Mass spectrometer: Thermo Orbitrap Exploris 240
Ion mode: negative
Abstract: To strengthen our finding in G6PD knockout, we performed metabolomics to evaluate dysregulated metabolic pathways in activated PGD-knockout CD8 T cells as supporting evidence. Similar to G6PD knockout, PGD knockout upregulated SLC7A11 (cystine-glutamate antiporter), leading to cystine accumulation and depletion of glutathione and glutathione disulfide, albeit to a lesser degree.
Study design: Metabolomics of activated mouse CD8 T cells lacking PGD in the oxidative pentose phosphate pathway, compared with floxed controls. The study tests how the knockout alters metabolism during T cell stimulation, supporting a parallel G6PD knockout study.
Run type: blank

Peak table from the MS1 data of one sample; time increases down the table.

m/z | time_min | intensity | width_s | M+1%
172.963 | 8.39 | 3.0e3 | 37 | -
233.924 | 8.39 | 3.0e3 | 25 | -
526.819 | 8.39 | 3.0e3 | 41 | -
114.936 | 8.43 | 5.4e4 | 118 | -
218.976 | 8.43 | 1.2e4 | 48 | -
157.872 | 8.43 | 7.4e3 | 14 | -
322.886 | 8.43 | 7.1e3 | 45 | -
420.854 | 8.43 | 6.5e3 | 66 | -
358.879 | 8.43 | 4.8e3 | 47 | -
366.843 | 8.43 | 3.9e3 | 105 | -
280.903 | 8.43 | 3.8e3 | 45 | -
165.056 | 8.43 | 3.4e3 | 16 | -
91.031 | 8.43 | 3.3e3 | 17 | -
319.900 | 8.43 | 3.0e3 | 35 | -
227.165 | 8.43 | 3.0e3 | 39 | -
380.861 | 8.43 | 2.9e3 | 14 | -
154.948 | 8.46 | 5.5e4 | 83 | -
340.923 | 8.46 | 1.3e4 | 89 | -
258.969 | 8.46 | 6.2e3 | 43 | -
114.980 | 8.46 | 4.2e3 | 93 | -
155.947 | 8.46 | 4.1e3 | 64 | -
229.935 | 8.46 | 3.4e3 | 112 | -
221.031 | 8.49 | 2.7e4 | 81 | -
320.896 | 8.49 | 1.2e4 | 72 | -
256.961 | 8.49 | 5.8e3 | 81 | -
402.898 | 8.49 | 3.8e3 | 56 | -
422.926 | 8.49 | 3.5e3 | 95 | -
190.944 | 8.49 | 3.4e3 | 64 | -
412.873 | 8.49 | 3.2e3 | 83 | -
227.129 | 8.49 | 2.7e3 | 12 | -
164.978 | 8.52 | 5.7e4 | 99 | -
87.045 | 8.52 | 3.1e4 | 103 | -
180.952 | 8.52 | 1.4e4 | 101 | -
158.911 | 8.52 | 6.5e3 | 35 | -
272.883 | 8.52 | 6.3e3 | 62 | -
178.963 | 8.52 | 4.5e3 | 112 | -
339.926 | 8.52 | 3.6e3 | 66 | -
297.918 | 8.52 | 3.4e3 | 33 | -
224.093 | 8.52 | 2.7e3 | 8 | -
113.024 | 8.55 | 6.6e3 | 377 | -
324.941 | 8.55 | 6.4e3 | 68 | -
362.905 | 8.55 | 6.0e3 | 78 | -
398.872 | 8.55 | 4.1e3 | 64 | -
302.940 | 8.55 | 3.4e3 | 54 | -
76.970 | 8.59 | 3.3e4 | 81 | -
120.017 | 8.59 | 8.0e3 | 85 | -
178.973 | 8.59 | 2.5e3 | 19 | -
101.061 | 8.62 | 3.5e4 | 99 | -
300.968 | 8.62 | 5.5e3 | 48 | -
180.067 | 8.62 | 5.1e3 | 401 | -
260.122 | 8.62 | 2.6e3 | 35 | -
177.092 | 8.65 | 6.4e3 | 330 | -
220.936 | 8.65 | 5.6e3 | 78 | -
121.014 | 8.65 | 4.5e3 | 93 | -
200.945 | 8.65 | 3.4e3 | 68 | -
302.928 | 8.65 | 3.4e3 | 58 | -
234.158 | 8.65 | 3.2e3 | 48 | -
183.139 | 8.65 | 3.1e3 | 75 | -
191.056 | 8.65 | 2.8e3 | 21 | -
203.082 | 8.65 | 2.7e3 | 37 | -
243.160 | 8.65 | 2.4e3 | 14 | -
157.124 | 8.68 | 8.8e4 | 311 | -
227.691 | 8.68 | 5.5e4 | 8 | -
95.980 | 8.68 | 2.9e4 | 72 | 12
159.010 | 8.68 | 2.0e4 | 83 | -
235.182 | 8.68 | 5.4e3 | 130 | -
272.935 | 8.68 | 2.7e3 | 17 | -
277.145 | 8.68 | 2.6e3 | 21 | -
260.929 | 8.68 | 2.5e3 | 33 | -
321.896 | 8.68 | 2.3e3 | 17 | -
115.077 | 8.72 | 8.0e4 | 281 | -
96.977 | 8.72 | 1.8e4 | 83 | -
197.994 | 8.72 | 1.1e4 | 78 | -
266.079 | 8.72 | 1.0e4 | 280 | -
228.205 | 8.72 | 8.4e3 | 602 | -
246.963 | 8.72 | 5.9e3 | 74 | -
222.927 | 8.72 | 4.8e3 | 93 | -
178.984 | 8.72 | 4.4e3 | 76 | -
428.848 | 8.72 | 4.2e3 | 72 | -
241.001 | 8.72 | 4.0e3 | 72 | -
391.288 | 8.72 | 3.9e3 | 262 | -
197.097 | 8.72 | 3.7e3 | 128 | -
265.148 | 8.72 | 3.5e3 | 62 | -
197.958 | 8.72 | 3.2e3 | 48 | -
294.179 | 8.72 | 3.0e3 | 39 | -
430.904 | 8.72 | 2.6e3 | 19 | -
143.108 | 8.75 | 5.8e4 | 311 | -
278.998 | 8.75 | 8.2e3 | 74 | -
198.991 | 8.75 | 7.2e3 | 68 | -
202.999 | 8.75 | 5.9e3 | 97 | -
222.991 | 8.75 | 3.9e3 | 68 | -
242.176 | 8.75 | 3.4e3 | 97 | -
197.082 | 8.75 | 3.3e3 | 107 | -
129.092 | 8.78 | 3.6e4 | 280 | -
180.992 | 8.78 | 6.4e3 | 64 | -
300.980 | 8.78 | 5.8e3 | 76 | -
87.020 | 8.78 | 4.4e3 | 52 | -
205.108 | 8.78 | 3.3e3 | 10 | -
485.069 | 8.78 | 3.3e3 | 137 | -
231.124 | 8.78 | 3.1e3 | 15 | -
197.998 | 8.78 | 3.0e3 | 52 | -
120.020 | 8.81 | 5.1e3 | 81 | -
426.859 | 8.81 | 4.6e3 | 101 | -
262.983 | 8.81 | 4.3e3 | 68 | -
186.158 | 8.81 | 4.1e3 | 269 | -
208.935 | 8.81 | 4.1e3 | 76 | -
239.077 | 8.81 | 3.6e3 | 251 | -
116.080 | 8.81 | 3.4e3 | 29 | -
456.834 | 8.81 | 3.3e3 | 23 | -
384.923 | 8.81 | 3.1e3 | 48 | -
156.955 | 8.81 | 3.0e3 | 31 | -
267.091 | 8.84 | 1.9e4 | 282 | -
281.249 | 8.84 | 8.3e3 | 139 | -
137.028 | 8.84 | 6.3e3 | 79 | -
224.981 | 8.84 | 5.7e3 | 83 | -
304.994 | 8.84 | 5.2e3 | 87 | -
136.991 | 8.84 | 4.6e3 | 130 | -
192.911 | 8.84 | 4.0e3 | 87 | -
211.884 | 8.84 | 3.2e3 | 87 | -
282.911 | 8.84 | 3.0e3 | 31 | -
506.833 | 8.84 | 3.0e3 | 60 | -
237.953 | 8.84 | 3.0e3 | 23 | -
180.038 | 8.84 | 2.6e3 | 14 | -
146.908 | 8.88 | 2.4e4 | 120 | -
195.906 | 8.88 | 1.3e4 | 91 | -
86.025 | 8.88 | 3.5e3 | 99 | -
238.901 | 8.88 | 3.2e3 | 29 | -
179.038 | 8.91 | 6.7e4 | 133 | 5
148.907 | 8.91 | 9.3e3 | 122 | -
158.127 | 8.91 | 7.8e3 | 290 | -
223.028 | 8.91 | 5.5e3 | 443 | -
328.891 | 8.91 | 5.2e3 | 173 | -
229.144 | 8.91 | 4.3e3 | 305 | -
306.909 | 8.91 | 3.5e3 | 66 | -
167.852 | 8.91 | 3.2e3 | 25 | -
176.984 | 8.94 | 5.8e4 | 91 | -
134.973 | 8.94 | 1.8e4 | 78 | -
189.077 | 8.94 | 1.2e4 | 74 | -
141.013 | 8.94 | 1.1e4 | 37 | -
344.864 | 8.94 | 3.5e3 | 83 | -
295.907 | 8.94 | 3.2e3 | 43 | -
213.882 | 8.94 | 3.0e3 | 25 | -
205.072 | 8.94 | 2.6e3 | 14 | -
188.934 | 8.94 | 2.6e3 | 31 | -
313.079 | 8.94 | 2.5e3 | 18 | -
138.988 | 8.97 | 4.7e3 | 143 | -
169.123 | 8.97 | 4.0e3 | 305 | -
266.074 | 8.97 | 3.6e3 | 120 | -
248.987 | 8.97 | 2.6e3 | 35 | -
134.895 | 9.01 | 4.6e3 | 99 | -
105.989 | 9.01 | 3.7e3 | 21 | -
330.946 | 9.01 | 3.3e3 | 31 | -
81.046 | 9.01 | 3.0e3 | 58 | -
180.926 | 9.04 | 8.1e3 | 89 | -
257.016 | 9.04 | 4.5e3 | 101 | -
281.151 | 9.04 | 4.1e3 | 294 | -
126.905 | 9.04 | 3.7e3 | 78 | -
219.176 | 9.07 | 4.2e3 | 112 | -
220.902 | 9.07 | 3.3e3 | 73 | -
352.926 | 9.07 | 3.3e3 | 66 | -
262.937 | 9.07 | 2.7e3 | 25 | -
220.960 | 9.07 | 2.7e3 | 23 | -
262.913 | 9.07 | 2.6e3 | 23 | -
248.895 | 9.07 | 2.6e3 | 41 | -
121.032 | 9.07 | 2.5e3 | 25 | -
214.940 | 9.10 | 3.6e3 | 39 | -
176.934 | 9.10 | 3.5e3 | 68 | -
191.108 | 9.10 | 3.0e3 | 35 | -
185.155 | 9.14 | 3.6e4 | 578 | -
118.952 | 9.14 | 5.1e3 | 83 | -
171.958 | 9.14 | 4.5e3 | 118 | -
351.103 | 9.14 | 2.7e3 | 35 | -
141.014 | 9.17 | 1.1e4 | 45 | -
87.020 | 9.17 | 4.1e3 | 12 | -
223.919 | 9.17 | 3.4e3 | 66 | -
253.145 | 9.17 | 3.3e3 | 87 | -
205.108 | 9.17 | 3.0e3 | 60 | -
225.150 | 9.20 | 3.7e3 | 139 | -
165.056 | 9.20 | 3.7e3 | 100 | -
294.179 | 9.20 | 3.3e3 | 27 | -
173.045 | 9.20 | 3.0e3 | 33 | -
231.124 | 9.20 | 2.7e3 | 12 | -
246.898 | 9.23 | 8.4e3 | 85 | -
194.082 | 9.23 | 3.4e3 | 210 | -
227.691 | 9.27 | 1.1e4 | 29 | -
155.071 | 9.27 | 3.3e3 | 106 | -
201.021 | 9.30 | 1.9e4 | 116 | -
94.983 | 9.30 | 3.7e3 | 19 | -
137.927 | 9.30 | 2.4e3 | 16 | -
240.876 | 9.33 | 5.4e3 | 145 | -
264.161 | 9.33 | 4.2e3 | 293 | -
197.155 | 9.33 | 3.1e3 | 69 | -
306.920 | 9.33 | 2.9e3 | 19 | -
312.732 | 9.36 | 3.2e3 | 85 | -
289.949 | 9.36 | 3.2e3 | 73 | -
434.855 | 9.36 | 2.9e3 | 27 | -
262.872 | 9.36 | 2.8e3 | 56 | -
213.186 | 9.39 | 2.8e4 | 622 | -
183.005 | 9.39 | 4.1e3 | 214 | -
313.910 | 9.39 | 3.7e3 | 79 | -
